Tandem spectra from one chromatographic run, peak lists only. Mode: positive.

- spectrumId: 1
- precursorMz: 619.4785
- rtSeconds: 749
# Mass|abundance
323.0671|5
369.1159|4
467.1032|4
485.1333|7
499.2836|14
500.2484|6
574.3201|5
575.0447|4
583.2610|4
600.4153|10
601.2300|100
601.7060|8
602.2207|55
603.2947|11

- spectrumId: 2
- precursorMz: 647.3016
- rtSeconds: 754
# Mass|abundance
317.1924|31
333.2319|27
335.1442|59
337.1806|19
349.1709|19
351.1748|88
445.3668|17
475.3084|17
527.3040|17
627.3564|69
628.3003|23
629.3016|100
630.3005|43
631.3558|46

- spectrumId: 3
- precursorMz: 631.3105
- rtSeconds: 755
# Mass|abundance
317.2072|25
319.1367|31
333.1883|46
335.1990|95
337.2298|33
349.1209|22
351.1596|100
352.2447|40
375.2035|25
611.3892|55
612.4496|53
613.3971|99
614.3519|28
615.4042|42

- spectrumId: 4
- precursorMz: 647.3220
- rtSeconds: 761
# Mass|abundance
333.1946|12
335.1694|100
336.2228|21
337.2115|14
349.1481|28
351.1779|41
365.1605|26
367.1382|25
445.2881|11
627.2919|49
628.3541|18
629.3354|56
630.3983|22
631.3401|14

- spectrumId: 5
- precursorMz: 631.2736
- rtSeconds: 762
# Mass|abundance
317.1627|28
319.1505|33
333.1795|32
335.1572|85
337.1896|32
349.2332|14
351.1897|44
375.1972|24
597.2936|13
611.3353|100
612.4110|58
613.3892|88
614.3842|40
615.3411|22

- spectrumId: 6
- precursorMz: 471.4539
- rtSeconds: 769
# Mass|abundance
172.0218|64
189.0246|59
254.1157|71
256.9283|63
273.2456|99
274.0428|70
331.1584|100
337.2353|60
387.0843|94
409.1155|75
424.2718|64
425.3969|56
452.2172|97
455.2488|72

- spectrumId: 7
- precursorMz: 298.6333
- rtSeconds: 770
# Mass|abundance
104.9196|1
109.1139|1
123.1013|2
151.0701|3
153.1434|2
161.1167|1
187.1493|1
195.1399|1
243.1536|6
261.1901|16
262.1465|2
279.1817|100
280.2001|30
281.1589|3

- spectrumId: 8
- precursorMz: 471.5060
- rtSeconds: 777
# Mass|abundance
193.0279|24
213.0416|20
303.2119|68
315.1539|18
317.2188|100
321.2699|20
391.3022|80
411.4005|18
412.2710|26
435.3240|22
440.4281|26
452.2744|34
453.2431|51
461.2936|21

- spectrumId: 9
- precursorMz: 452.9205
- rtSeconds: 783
# Mass|abundance
184.2301|6
295.1206|12
309.0991|28
310.3551|11
312.3804|100
325.1450|14
410.2466|7
411.1704|25
413.1921|22
432.1216|8
432.4471|7
433.3619|6
434.2429|7
450.7541|5

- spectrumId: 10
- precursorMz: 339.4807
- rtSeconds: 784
# Mass|abundance
181.1310|6
185.1438|7
195.1675|5
199.0916|5
209.2056|6
213.2231|5
227.1548|10
241.1862|7
255.2379|9
269.1956|7
303.2872|26
304.2404|10
321.2525|100
322.3043|18

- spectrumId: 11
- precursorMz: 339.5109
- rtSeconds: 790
# Mass|abundance
135.0794|15
163.0681|6
199.1038|8
213.1391|17
226.9970|7
255.1387|8
269.2640|7
275.1261|7
283.1147|15
303.3075|42
304.2088|14
320.1900|10
321.2523|100
322.2057|17

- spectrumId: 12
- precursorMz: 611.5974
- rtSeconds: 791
# Mass|abundance
310.1390|22
315.1494|15
316.1496|17
317.1821|63
318.1844|14
333.1970|44
335.1860|36
463.2905|49
464.3053|19
591.3550|18
593.3655|100
594.3832|43
595.3538|38
606.3285|19

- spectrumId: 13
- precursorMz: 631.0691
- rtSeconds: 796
# Mass|abundance
317.1872|48
319.1765|17
333.1611|24
335.1677|90
336.2179|27
349.1711|100
350.2021|20
351.1703|44
489.2999|47
517.2906|16
529.3042|21
611.4073|46
613.4164|63
614.4412|21

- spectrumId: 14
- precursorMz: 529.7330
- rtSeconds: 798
# Mass|abundance
335.2236|19
411.2629|86
412.3631|20
451.2975|37
457.3239|100
483.2616|19
493.2808|25
507.4110|20
508.2616|19
509.3933|22
510.2442|29
511.2658|67
512.3232|33
513.3950|26

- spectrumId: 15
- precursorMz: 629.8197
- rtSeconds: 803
# Mass|abundance
317.2095|43
319.1740|15
333.2126|30
335.1703|100
336.1501|15
337.2047|11
349.2066|48
351.2350|29
353.2711|8
610.3511|14
611.3263|41
611.5743|14
612.3922|17
613.2946|20

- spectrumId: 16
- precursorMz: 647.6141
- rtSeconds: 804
# Mass|abundance
335.2429|14
349.2757|5
365.1215|4
366.2693|5
447.3459|30
448.2475|4
527.3418|100
528.3165|40
529.3153|6
567.3099|9
628.3570|4
629.3470|24
630.3901|8
631.3351|6

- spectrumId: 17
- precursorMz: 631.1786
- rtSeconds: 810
# Mass|abundance
317.2343|46
319.2256|38
333.1948|23
335.2034|75
337.2351|22
349.1432|100
350.2064|19
351.0931|28
375.1716|31
433.2837|25
611.3691|74
612.4372|18
613.4470|22
614.3596|21

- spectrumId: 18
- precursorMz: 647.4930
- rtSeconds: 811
# Mass|abundance
335.2141|35
347.2062|11
351.2236|12
365.1741|20
367.1494|16
441.2485|18
491.3303|12
527.3654|100
528.3987|32
611.3245|14
627.3519|17
628.2415|15
629.3340|25
645.3510|16

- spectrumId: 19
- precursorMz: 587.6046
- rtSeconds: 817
# Mass|abundance
274.1614|24
289.1929|33
317.1758|35
331.1296|54
333.1555|40
380.3549|26
389.2076|44
454.2752|27
524.7432|29
529.3452|33
568.4540|73
569.3391|100
570.3938|24
576.8345|29

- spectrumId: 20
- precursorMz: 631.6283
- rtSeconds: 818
# Mass|abundance
319.2112|48
333.2156|34
335.1979|100
349.1893|59
351.2584|64
353.2034|29
375.1890|72
573.3691|99
574.4174|46
595.2854|53
601.2020|75
611.3041|26
612.4412|28
615.3269|42

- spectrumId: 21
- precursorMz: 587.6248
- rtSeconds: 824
# Mass|abundance
389.2010|10
420.2043|7
478.3294|10
485.4094|7
529.3573|56
530.3990|20
531.3857|11
551.3467|9
567.3539|25
568.3474|37
569.3848|23
570.3099|16
571.3199|8
585.3214|100

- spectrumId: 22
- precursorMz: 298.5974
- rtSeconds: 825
# Mass|abundance
151.0996|5
155.1152|3
187.0679|4
209.1599|6
243.1152|9
253.2092|4
254.9280|3
260.9275|3
261.1367|16
268.3281|7
279.1654|100
279.9601|5
280.1931|15
281.1885|3

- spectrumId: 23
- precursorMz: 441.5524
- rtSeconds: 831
# Mass|abundance
135.1290|45
161.1758|47
227.0670|43
233.1070|82
235.1514|63
283.2845|45
285.2512|59
287.1472|66
313.2040|48
315.1246|36
368.1011|51
377.2885|37
423.2774|100
424.3336|62

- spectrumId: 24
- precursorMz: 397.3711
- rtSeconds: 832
# Mass|abundance
213.1122|10
241.0933|9
251.0860|19
269.1377|25
271.1635|11
293.1890|38
294.1791|12
307.2384|25
308.1689|10
311.2009|100
312.1614|19
325.2702|13
377.3025|78
378.2322|17

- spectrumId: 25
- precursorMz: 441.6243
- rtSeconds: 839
# Mass|abundance
147.0504|26
261.1572|27
268.0747|24
269.1781|27
270.2509|28
289.0903|22
309.2279|42
343.2309|25
385.2054|34
423.3534|100
424.2727|73
424.4950|35
425.1961|26
425.4092|37

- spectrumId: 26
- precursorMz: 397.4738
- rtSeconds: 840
# Mass|abundance
183.0116|29
237.1281|24
269.1214|36
270.2039|48
271.0159|46
271.2440|23
293.1830|29
299.0500|30
311.1732|64
312.1846|100
374.0542|30
377.2254|85
378.2309|83
379.2032|48

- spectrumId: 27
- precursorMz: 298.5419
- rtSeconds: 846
# Mass|abundance
123.1160|10
135.0398|10
156.0843|10
179.0219|12
185.2073|7
186.2406|9
209.2405|9
226.1975|35
243.2315|13
261.1267|9
265.0532|9
278.2719|9
279.2179|100
281.1451|7

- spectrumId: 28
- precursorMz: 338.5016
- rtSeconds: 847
# Mass|abundance
106.0970|6
119.0911|2
134.1048|100
135.1329|13
226.1279|5
252.0647|3
253.1160|3
266.1561|27
267.1020|60
268.1588|7
282.1003|7
283.2033|3
319.2548|4
321.1777|2

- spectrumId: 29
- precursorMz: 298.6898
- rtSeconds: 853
# Mass|abundance
149.1774|3
168.8974|3
173.1918|6
186.2093|5
195.1800|2
199.0527|3
203.0844|5
225.9593|3
236.1153|4
260.9150|8
262.2490|7
268.1472|7
279.2726|100
280.2404|12

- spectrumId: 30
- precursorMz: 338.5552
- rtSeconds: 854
# Mass|abundance
134.0845|100
135.0484|39
142.1459|14
151.0840|15
185.9239|18
193.0374|15
226.0863|14
266.0849|28
267.1633|38
268.1854|17
282.2457|27
298.1155|16
303.3472|34
321.3323|79

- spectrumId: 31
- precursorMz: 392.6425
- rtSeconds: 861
# Mass|abundance
113.1552|9
148.9867|100
149.9749|12
167.0088|31
172.0372|9
183.9747|12
198.0392|12
239.9765|10
260.9222|12
268.1220|16
268.9856|9
279.0066|64
281.1614|14
296.1330|11

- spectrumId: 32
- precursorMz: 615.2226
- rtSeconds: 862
# Mass|abundance
317.1682|39
319.1635|17
333.1665|56
335.1483|78
336.1995|12
337.2673|22
415.1505|11
579.3378|12
595.3480|37
596.2975|11
597.3253|100
597.5260|33
598.3951|42
599.3686|14

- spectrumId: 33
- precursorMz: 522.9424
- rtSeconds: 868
# Mass|abundance
232.0222|4
243.1589|3
270.2937|85
271.2496|6
272.1616|3
296.3031|4
298.3353|100
306.7445|3
352.1781|4
411.3268|8
423.0583|7
461.2973|5
464.4959|4
478.0603|3

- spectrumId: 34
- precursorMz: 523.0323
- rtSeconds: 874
# Mass|abundance
271.2634|20
296.3142|13
297.1275|14
298.3550|100
299.3683|21
351.2117|15
367.1906|11
407.1866|7
463.2209|7
465.3403|48
477.3565|12
503.3575|14
504.3434|14
505.3270|12

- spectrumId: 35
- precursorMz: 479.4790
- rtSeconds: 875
# Mass|abundance
197.0584|100
198.1082|9
239.1341|15
278.1294|10
348.9962|10
407.1153|11
427.3680|9
429.4953|14
433.0481|9
434.2017|12
460.4005|10
461.1784|17
462.3045|9
463.2814|9

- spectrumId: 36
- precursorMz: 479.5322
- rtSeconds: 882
# Mass|abundance
197.0815|100
239.0826|20
240.0614|17
303.2885|16
323.2357|16
335.1761|23
343.1730|20
405.2551|22
433.2106|24
460.1607|21
460.9918|18
461.3055|33
462.1876|27
463.2286|21

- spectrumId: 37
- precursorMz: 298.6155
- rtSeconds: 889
# Mass|abundance
113.1153|19
127.0518|4
261.0634|12
266.7719|17
268.2704|3
269.2097|9
279.1580|100
280.3029|21
289.2414|9

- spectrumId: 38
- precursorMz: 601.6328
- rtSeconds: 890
# Mass|abundance
217.2719|19
317.1177|100
317.3595|19
318.1180|43
321.1675|20
324.3029|31
337.1807|19
480.3031|20
513.4882|19
540.3531|17
557.3282|19
565.2050|22
582.3639|32
583.4302|43

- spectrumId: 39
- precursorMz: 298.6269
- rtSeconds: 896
# Mass|abundance
137.0835|1
141.0845|3
149.1508|5
167.0218|4
217.1782|5
233.2406|4
243.3040|3
251.1724|1
256.3032|2
261.2080|12
262.2088|2
279.1884|100
280.2182|27
281.2401|2

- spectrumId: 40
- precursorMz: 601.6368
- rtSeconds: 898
# Mass|abundance
317.2017|29
318.2200|9
319.2228|8
321.2084|9
415.2069|11
543.3526|7
563.3226|7
581.3967|100
582.3928|52
583.3735|19
596.3865|9
596.9584|13
597.3650|23
599.2665|91

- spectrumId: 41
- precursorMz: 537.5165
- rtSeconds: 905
# Mass|abundance
171.0463|10
197.0871|19
227.0045|22
255.0836|100
256.2203|11
401.2610|26
402.2039|13
477.4025|14
491.2321|14
492.3502|21
497.1840|22
503.2753|12
506.2774|16
520.3706|14

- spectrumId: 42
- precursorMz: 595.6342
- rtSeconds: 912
# Mass|abundance
213.0341|5
255.0923|24
256.0851|5
271.1071|21
313.1648|100
314.1739|18
315.1132|3
317.1952|6
319.0877|2
423.2537|3
469.1593|2
509.1866|3
537.3433|2
577.3337|3

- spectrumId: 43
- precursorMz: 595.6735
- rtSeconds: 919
# Mass|abundance
255.1514|29
271.0955|14
272.0976|3
313.1675|100
314.1606|17
315.1780|8
319.2034|7
509.2271|6
526.8685|3
550.3383|4
551.3489|4
576.3650|5
577.4075|6
578.4072|3

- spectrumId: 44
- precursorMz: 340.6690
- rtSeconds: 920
# Mass|abundance
102.1417|100
107.1091|23
116.1260|43
149.0382|18
172.1183|26
186.2322|35
214.1939|42
228.2214|36
242.2423|15
256.2516|20
270.2964|57
284.2436|34
296.2883|15
322.3149|15

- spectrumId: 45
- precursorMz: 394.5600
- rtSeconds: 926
# Mass|abundance
134.0961|100
135.0395|12
227.2093|2
249.0708|3
252.0954|3
267.2361|5
268.1554|12
269.0624|5
282.2053|9
291.1781|2
306.2719|2
322.2341|26
323.2637|34
324.2143|2

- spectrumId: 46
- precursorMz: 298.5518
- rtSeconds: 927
# Mass|abundance
100.0671|49
181.0513|41
185.9690|94
187.0841|61
196.0523|16
213.0217|52
226.0843|45
237.0221|36
270.2725|100
281.1155|45

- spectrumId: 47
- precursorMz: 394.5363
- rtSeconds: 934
# Mass|abundance
134.0956|100
135.0990|10
211.1212|7
251.1216|5
265.1447|6
267.1165|6
268.1214|65
269.1505|22
282.1351|9
322.1862|26
323.1913|36
324.1928|5
335.2052|12
336.2308|16

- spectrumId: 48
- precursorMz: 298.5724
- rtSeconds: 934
# Mass|abundance
123.8987|30
127.9271|19
185.9548|11
193.2094|27
199.0221|33
217.0529|68
226.1783|34
238.2708|20
254.3032|28
255.0425|4
256.0845|77
257.2631|100
270.1833|56
279.0651|87

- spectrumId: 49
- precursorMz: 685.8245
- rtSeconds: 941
# Mass|abundance
233.2404|46
419.2093|40
429.2354|65
521.1477|100
541.2738|69
554.1792|48
557.3659|40
559.1779|88
567.1469|99
631.2411|67
648.1783|44
668.3660|43
683.2408|59
683.5260|90

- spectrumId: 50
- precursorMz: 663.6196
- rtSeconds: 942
# Mass|abundance
336.1849|3
495.2466|33
496.2492|20
497.2394|5
543.2722|1
549.2731|5
551.2922|92
552.2617|41
553.2876|3
607.3015|100
607.8429|2
608.2869|29
609.2803|2
661.4368|1

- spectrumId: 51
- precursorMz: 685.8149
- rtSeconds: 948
# Mass|abundance
329.1757|14
371.2335|16
387.1337|11
429.2619|100
430.2373|15
558.0225|6
598.2479|7
611.4042|6
615.4796|16
619.3775|45
647.4655|10
680.8915|13
681.4662|16
683.3620|20

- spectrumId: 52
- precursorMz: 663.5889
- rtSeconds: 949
# Mass|abundance
336.1750|8
449.2692|4
495.2025|23
496.2769|19
497.2810|4
543.3581|9
544.3480|4
549.2603|15
550.2261|5
551.2585|84
552.2556|39
607.3208|100
608.2900|30
661.4474|5

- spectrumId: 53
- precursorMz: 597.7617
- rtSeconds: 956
# Mass|abundance
315.1375|19
317.1921|96
318.2577|18
425.3016|15
548.3628|19
551.3099|17
552.4133|19
563.3248|17
578.3314|17
579.2035|100
579.4518|61
579.8917|20
580.4001|38
581.3866|29

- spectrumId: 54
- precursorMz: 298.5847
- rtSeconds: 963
# Mass|abundance
250.8028|51
252.8032|63
253.1588|3
268.1157|20
269.2093|26
279.2095|100

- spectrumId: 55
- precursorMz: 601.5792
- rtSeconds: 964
# Mass|abundance
319.1951|12
330.1100|4
349.1485|100
350.1972|14
415.2554|4
433.2057|3
448.2093|3
459.3361|14
532.3114|6
533.3275|3
545.4282|7
583.1053|5
584.4772|4
599.3584|29

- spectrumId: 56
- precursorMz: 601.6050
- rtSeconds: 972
# Mass|abundance
317.1537|18
319.1469|18
323.2036|12
349.1443|84
415.1374|11
433.2429|16
434.3299|15
532.2930|12
545.4232|12
572.4037|16
583.4022|16
597.1321|12
597.4564|15
599.3198|100

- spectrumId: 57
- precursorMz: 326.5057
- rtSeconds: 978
# Mass|abundance
158.9406|2
184.1919|7
186.1935|100
187.1529|10
234.9623|1
251.3031|4
257.8670|1
267.0590|2
271.1817|2
296.3176|6
296.9276|1
303.6787|2
324.2813|6

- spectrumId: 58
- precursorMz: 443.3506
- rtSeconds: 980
# Mass|abundance
261.0624|100
264.1036|31
275.8138|29
283.1389|35
287.2393|32
306.7554|38
311.2354|38
315.1104|37
367.3298|28
385.1707|46
385.3668|28
424.2865|44
427.1736|48
441.2761|59

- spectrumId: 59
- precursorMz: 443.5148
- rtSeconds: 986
# Mass|abundance
161.0546|40
217.1717|32
241.1166|35
261.1058|100
309.1835|28
311.3474|33
384.2897|51
385.2545|54
387.1936|29
399.1649|80
407.1210|28
425.2271|31
427.2664|54
428.3747|34

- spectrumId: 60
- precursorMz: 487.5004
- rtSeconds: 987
# Mass|abundance
176.9392|30
219.1331|21
305.0862|100
315.2068|30
331.0683|23
359.1272|25
429.2276|53
443.2562|26
468.3769|25
470.3331|29
471.1183|41
471.2917|20
472.2039|22
485.3584|50

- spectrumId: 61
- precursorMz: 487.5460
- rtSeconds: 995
# Mass|abundance
185.0695|34
264.1244|100
305.1087|94
367.1699|31
401.2452|31
429.2803|80
430.3257|31
441.2737|45
467.3907|40
468.3300|58
469.2259|35
470.4388|39
471.2420|53
485.3468|70

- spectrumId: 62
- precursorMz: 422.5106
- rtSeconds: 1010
# Mass|abundance
134.0989|21
148.0712|10
296.2386|5
321.0648|8
322.2214|11
336.2327|100
337.2479|34
338.2404|7
350.2119|11
351.2516|7
352.7844|3
364.2801|3
377.2619|9
405.2368|3

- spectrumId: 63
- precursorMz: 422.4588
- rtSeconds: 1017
# Mass|abundance
134.0823|12
148.1010|18
195.0394|5
321.1419|7
322.2142|11
323.0603|3
336.2434|100
337.2298|26
350.2195|11
351.2397|7
355.1647|4
364.2227|4
377.2074|8
378.3173|3

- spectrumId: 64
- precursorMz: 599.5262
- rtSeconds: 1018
# Mass|abundance
317.1312|100
327.1668|18
371.2053|41
415.2232|37
430.7612|26
499.3496|19
553.2694|24
555.3953|29
557.1526|16
565.2928|18
581.3160|41
582.1743|18
583.1022|18
585.3032|27

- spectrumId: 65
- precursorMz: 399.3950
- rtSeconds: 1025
# Mass|abundance
199.0087|44
217.0530|63
240.0701|23
273.0995|26
283.1387|27
296.2703|57
299.0933|97
311.2976|100
331.1163|21
341.1982|42
369.1377|21
380.2777|28
381.2560|22
382.2656|28

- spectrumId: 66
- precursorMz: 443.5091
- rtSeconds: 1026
# Mass|abundance
159.1372|29
261.1223|78
262.0819|33
296.8887|29
306.8467|34
311.2643|84
367.4374|54
385.2706|90
399.1790|42
401.2348|32
424.4463|50
425.3636|37
427.3232|60
441.3270|100

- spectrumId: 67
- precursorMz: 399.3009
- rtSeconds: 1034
# Mass|abundance
147.0465|21
199.0141|47
217.0444|18
281.2845|18
296.0572|15
296.3064|23
299.1392|100
311.2092|69
315.1144|16
331.1077|20
341.2611|22
356.1022|16
379.3265|16
380.2136|28

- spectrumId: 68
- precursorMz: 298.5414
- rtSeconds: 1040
# Mass|abundance
114.0844|100
116.0822|13
178.0181|5
219.1457|16
227.1768|15
236.0173|8
242.3026|37
253.0217|30
254.2572|87
268.3030|99
279.2040|7
281.2093|49

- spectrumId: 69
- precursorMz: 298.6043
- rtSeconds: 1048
# Mass|abundance
123.0220|29
198.9589|38
241.9302|100
253.2092|14
254.2092|23
256.3233|4
270.2719|37
274.2715|30
280.0839|18

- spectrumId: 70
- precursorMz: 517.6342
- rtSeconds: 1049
# Mass|abundance
261.1021|39
311.2027|32
317.1876|34
349.1352|100
447.7977|40
459.3297|56
461.2746|38
471.2966|29
473.3292|35
499.4014|86
500.3641|47
501.2800|48
515.4723|38
515.8007|33

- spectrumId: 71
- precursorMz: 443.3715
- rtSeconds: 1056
# Mass|abundance
261.0651|100
272.1934|39
306.9133|39
311.2782|73
367.2541|70
383.2224|42
385.2570|77
396.2468|39
397.1662|38
399.1657|48
423.2211|82
424.4479|43
425.3640|64
441.3206|49

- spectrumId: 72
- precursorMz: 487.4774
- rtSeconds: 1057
# Mass|abundance
163.0483|32
175.0646|34
189.0220|30
245.1703|30
264.1049|74
305.0473|51
429.2824|57
441.0885|34
442.2847|46
468.2347|45
469.3072|63
470.3742|37
471.2453|30
485.3456|100

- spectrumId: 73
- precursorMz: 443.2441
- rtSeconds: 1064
# Mass|abundance
226.8261|58
261.1075|69
311.2715|55
314.9440|56
339.0888|74
383.3428|73
401.1704|100
403.1625|64
424.3737|81
425.2488|90
426.2420|52
427.2882|73
438.8977|58
441.2458|55

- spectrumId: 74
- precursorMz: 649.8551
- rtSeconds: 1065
# Mass|abundance
296.3374|100
297.2878|14
308.2749|6
324.2420|17
325.3244|4
326.3359|17
338.3367|4
353.3871|10
354.3655|3
371.3559|3
481.2437|4
582.9188|3
631.5060|6
632.6143|4

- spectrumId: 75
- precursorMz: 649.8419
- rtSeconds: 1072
# Mass|abundance
296.3101|100
297.3131|16
308.3118|5
324.3253|16
326.3170|13
327.2721|5
353.2993|11
371.2402|4
507.3615|4
627.0532|4
630.5779|4
631.3949|5
631.6745|5
632.6097|4

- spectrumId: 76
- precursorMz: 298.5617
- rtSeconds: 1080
# Mass|abundance
127.1156|42
209.0349|35
233.9593|28
238.1781|40
240.2094|27
255.8938|24
256.8625|29
261.2031|88
268.1222|28
270.0526|38
275.8063|41
279.0880|100
279.2858|37
281.1486|30

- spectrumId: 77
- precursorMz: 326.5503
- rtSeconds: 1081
# Mass|abundance
135.9908|5
184.1324|5
186.2240|100
187.1408|19
229.2404|6
263.1156|12
267.1630|6
302.7719|6
303.7485|11
304.0875|10
304.7860|5
305.8030|10
307.0414|14
309.2092|7

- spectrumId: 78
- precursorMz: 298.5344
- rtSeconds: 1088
# Mass|abundance
114.9593|32
135.0221|37
148.9904|40
158.0845|22
169.1776|25
179.0838|35
251.3030|41
254.1138|19
263.2096|18
279.0848|100
281.0220|57
283.9280|26
284.8965|19
293.8027|20

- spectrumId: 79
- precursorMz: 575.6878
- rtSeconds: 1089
# Mass|abundance
320.1194|53
339.3047|55
431.4280|49
434.2728|60
437.1719|48
455.3097|100
511.9238|51
545.0245|50
552.4216|61
553.9320|54
556.1965|56
557.3201|83
558.4258|64
559.2160|66

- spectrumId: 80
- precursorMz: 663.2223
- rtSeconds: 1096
# Mass|abundance
336.0956|41
449.1981|11
495.2491|24
496.3627|11
543.3251|100
543.4868|10
544.3522|33
549.2584|53
550.2834|12
551.2925|69
552.3137|30
607.3130|64
608.3136|12
615.5862|7

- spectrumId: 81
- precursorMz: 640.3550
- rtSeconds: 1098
# Mass|abundance
196.0964|100
214.1470|59
361.8433|60
402.1635|44
541.2744|43
542.6520|41
579.7716|44
580.7763|42
593.5972|57
600.4485|42
603.9288|44
623.0427|59
623.6472|39
628.5206|49

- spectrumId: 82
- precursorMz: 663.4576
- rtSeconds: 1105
# Mass|abundance
336.1125|16
449.2164|12
495.2007|10
496.2233|8
543.3500|100
544.3378|54
549.2257|30
550.2601|14
551.2562|43
552.2614|17
583.3273|7
584.3479|6
607.3120|51
608.3323|14

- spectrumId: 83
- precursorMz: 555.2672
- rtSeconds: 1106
# Mass|abundance
361.8141|50
362.8965|47
455.1688|100
474.2597|38
475.3084|31
482.8053|23
494.2946|29
494.9113|22
497.7570|23
506.8187|22
527.6761|35
536.1235|23
537.6075|25
552.7666|25

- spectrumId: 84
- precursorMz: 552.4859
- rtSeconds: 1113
# Mass|abundance
361.8169|100
362.8268|13
455.0869|10
490.9597|19
491.2133|12
491.4678|14
492.2063|15
492.5248|25
493.2034|13
493.6516|13
494.5328|21
494.9242|15
523.0706|14
523.5463|13

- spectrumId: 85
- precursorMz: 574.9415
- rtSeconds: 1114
# Mass|abundance
455.3342|100
456.3768|17
495.2648|33
496.2621|9
513.6788|23
514.2532|8
527.6613|28
528.2243|9
528.7222|9
529.8969|8
533.9348|12
534.4747|11
535.5438|9
547.9380|9

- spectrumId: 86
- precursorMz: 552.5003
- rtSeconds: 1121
# Mass|abundance
359.9177|17
361.8378|100
362.9464|13
490.7467|17
492.1211|22
492.3436|12
492.9481|22
493.7413|18
494.0338|16
494.5344|14
495.4825|14
498.1801|13
523.3988|29
523.8700|13

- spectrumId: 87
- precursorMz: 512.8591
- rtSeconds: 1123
# Mass|abundance
434.2663|62
455.2247|53
487.1012|71
491.1302|53
492.2633|49
493.7037|56
494.8544|49
495.3106|50
504.3467|51
504.5993|52
505.1380|70
505.4972|55
507.0208|54
511.2362|100

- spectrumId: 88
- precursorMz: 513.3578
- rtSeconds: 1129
# Mass|abundance
455.2099|61
488.1685|59
489.0249|51
491.4861|60
492.8489|59
493.2356|63
493.8601|55
494.2282|60
494.7585|60
504.5865|56
505.2145|63
505.5535|100
506.8323|65
509.2561|56

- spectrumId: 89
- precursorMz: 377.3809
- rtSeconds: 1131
# Mass|abundance
159.0901|11
192.9737|11
195.0404|15
197.1413|16
251.1581|100
252.0654|16
293.1536|35
332.0630|25
332.8195|13
334.0710|13
355.1136|15
359.9263|13
365.9598|18
372.3034|11

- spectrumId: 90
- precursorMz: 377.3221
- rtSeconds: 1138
# Mass|abundance
171.0208|11
183.0368|16
185.0219|16
195.2407|16
197.1283|10
235.0709|11
251.1559|100
252.1368|21
253.1533|34
330.0510|19
332.8880|52
355.0543|13
356.0541|11
361.8066|11

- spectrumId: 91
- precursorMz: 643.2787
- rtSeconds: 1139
# Mass|abundance
500.2724|40
550.9420|37
552.9354|100
584.2732|44
595.6237|81
596.6614|44
597.6768|37
597.9134|40
598.3792|37
605.7094|57
618.2378|39
620.9443|38
626.9758|52
637.8344|39

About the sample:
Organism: Fungi
Acquired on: amaZon X
Preparation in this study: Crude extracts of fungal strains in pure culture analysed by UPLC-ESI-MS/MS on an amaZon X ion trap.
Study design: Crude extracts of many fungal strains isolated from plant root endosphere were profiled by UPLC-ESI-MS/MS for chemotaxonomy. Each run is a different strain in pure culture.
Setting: root endosphere isolate
Method: UPLC-ESI-MS/MS, amaZon X
Material: crude extract of pure fungal culture
Dataset: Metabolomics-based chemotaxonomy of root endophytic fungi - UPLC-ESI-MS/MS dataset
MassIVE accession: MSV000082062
